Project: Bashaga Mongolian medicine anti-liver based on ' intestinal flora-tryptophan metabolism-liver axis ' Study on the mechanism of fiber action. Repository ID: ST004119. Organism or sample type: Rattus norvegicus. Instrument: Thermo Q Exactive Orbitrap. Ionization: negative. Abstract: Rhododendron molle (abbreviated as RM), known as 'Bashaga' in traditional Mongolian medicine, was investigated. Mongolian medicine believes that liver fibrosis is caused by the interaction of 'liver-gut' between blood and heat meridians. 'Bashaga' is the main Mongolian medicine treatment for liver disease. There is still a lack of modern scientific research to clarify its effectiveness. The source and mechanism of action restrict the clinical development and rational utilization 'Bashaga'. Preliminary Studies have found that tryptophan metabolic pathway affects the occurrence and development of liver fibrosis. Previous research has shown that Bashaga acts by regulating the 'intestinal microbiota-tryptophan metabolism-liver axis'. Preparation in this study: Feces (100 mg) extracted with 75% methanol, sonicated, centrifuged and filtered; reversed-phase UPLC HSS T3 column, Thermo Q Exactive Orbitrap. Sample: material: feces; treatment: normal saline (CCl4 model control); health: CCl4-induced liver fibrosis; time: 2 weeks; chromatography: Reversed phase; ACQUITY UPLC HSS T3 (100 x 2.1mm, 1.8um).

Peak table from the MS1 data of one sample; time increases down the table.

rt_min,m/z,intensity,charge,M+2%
1.59,168.886,1.4e5,-,-
1.59,201.801,1.3e5,-,-
1.59,186.897,9.6e4,-,-
1.59,255.822,8.8e4,-,-
1.59,287.926,8.3e4,-,-
1.59,257.819,6.5e4,-,-
1.59,164.835,4.3e4,-,-
1.62,209.948,4.0e5,1,14
1.62,195.905,2.6e5,-,-
1.62,191.946,1.7e5,-,-
1.62,225.926,1.7e5,-,-
1.62,224.908,1.2e5,-,-
1.62,208.936,8.3e4,-,-
1.62,193.815,7.0e4,-,-
1.62,219.845,6.3e4,-,-
1.62,180.899,5.0e4,-,-
1.62,178.915,4.8e4,-,-
1.62,289.923,4.6e4,-,-
1.62,136.909,4.5e4,-,-
1.62,197.889,4.5e4,-,-
1.62,192.958,4.3e4,-,-
1.62,248.922,3.9e4,-,-
1.62,251.949,3.7e4,-,-
1.62,144.942,3.7e4,-,-
1.62,178.977,3.6e4,-,-
1.62,229.915,3.5e4,-,-
1.62,188.932,3.2e4,-,-
1.62,165.908,2.9e4,-,-
1.62,228.904,2.6e4,-,-
1.66,276.868,3.2e5,-,-
1.66,205.839,2.6e5,-,-
1.66,207.836,2.5e5,-,-
1.66,163.928,1.3e5,-,-
1.66,215.868,1.0e5,-,-
1.66,209.833,8.8e4,-,-
1.66,198.936,8.5e4,-,-
1.66,163.846,7.7e4,-,-
1.66,146.960,7.2e4,-,-
1.66,244.897,6.0e4,-,-
1.66,182.919,5.7e4,-,-
1.66,187.873,5.4e4,-,-
1.66,303.887,5.0e4,-,-
1.66,142.875,4.4e4,-,-
1.66,249.892,4.3e4,-,-
1.66,180.918,4.2e4,-,-
1.66,209.918,3.6e4,-,-
1.66,230.874,3.5e4,-,-
1.66,268.920,3.4e4,-,-
1.66,233.843,3.3e4,-,-
1.66,152.894,3.3e4,-,-
1.66,175.968,3.0e4,-,-
1.66,336.859,2.8e4,-,-
1.66,314.818,2.7e4,-,-
1.66,251.822,2.6e4,-,-
1.66,215.926,2.5e4,-,-
1.66,348.859,2.4e4,-,-
1.70,324.846,7.4e4,-,-
1.70,217.865,7.3e4,-,-
1.70,241.911,6.8e4,-,-
1.70,258.902,6.8e4,-,-
1.70,233.856,4.8e4,-,-
1.70,192.928,4.3e4,-,-
1.70,197.906,3.7e4,-,-
1.70,268.505,3.4e4,-,-
1.70,252.012,2.9e4,-,-
1.70,295.843,2.9e4,-,-
1.70,170.941,2.9e4,-,-
1.70,341.836,2.8e4,-,-
1.70,218.868,2.8e4,-,-
1.70,221.875,2.7e4,-,-
1.70,274.872,2.2e4,-,-
1.70,250.858,2.0e4,-,-
1.73,123.901,5.1e4,-,-
1.73,291.884,4.2e4,-,-
1.73,221.842,4.0e4,-,-
1.73,232.939,4.0e4,-,-
1.73,115.002,3.5e4,-,-
1.73,344.955,3.4e4,-,-
1.73,189.870,3.3e4,-,-
1.73,118.997,3.0e4,-,-
1.77,327.561,3.9e5,-,-
1.77,133.013,3.6e5,-,-
1.77,197.902,6.0e4,-,-
1.77,153.022,3.2e4,-,-
1.77,180.912,2.1e4,-,-
1.80,207.918,1.5e5,-,-
1.80,196.884,9.1e4,-,-
1.80,321.083,8.4e4,-,-
1.80,161.849,7.9e4,-,-
1.80,269.907,6.5e4,-,-
1.80,104.927,6.2e4,-,-
1.80,214.892,5.7e4,-,-
1.80,187.850,5.4e4,-,-
1.80,241.882,5.1e4,-,-
1.80,319.933,5.1e4,-,-
1.80,261.875,4.5e4,-,-
1.80,159.893,4.2e4,-,-
1.80,316.779,3.1e4,-,-
1.80,159.886,2.9e4,-,-
1.80,200.880,2.2e4,-,-
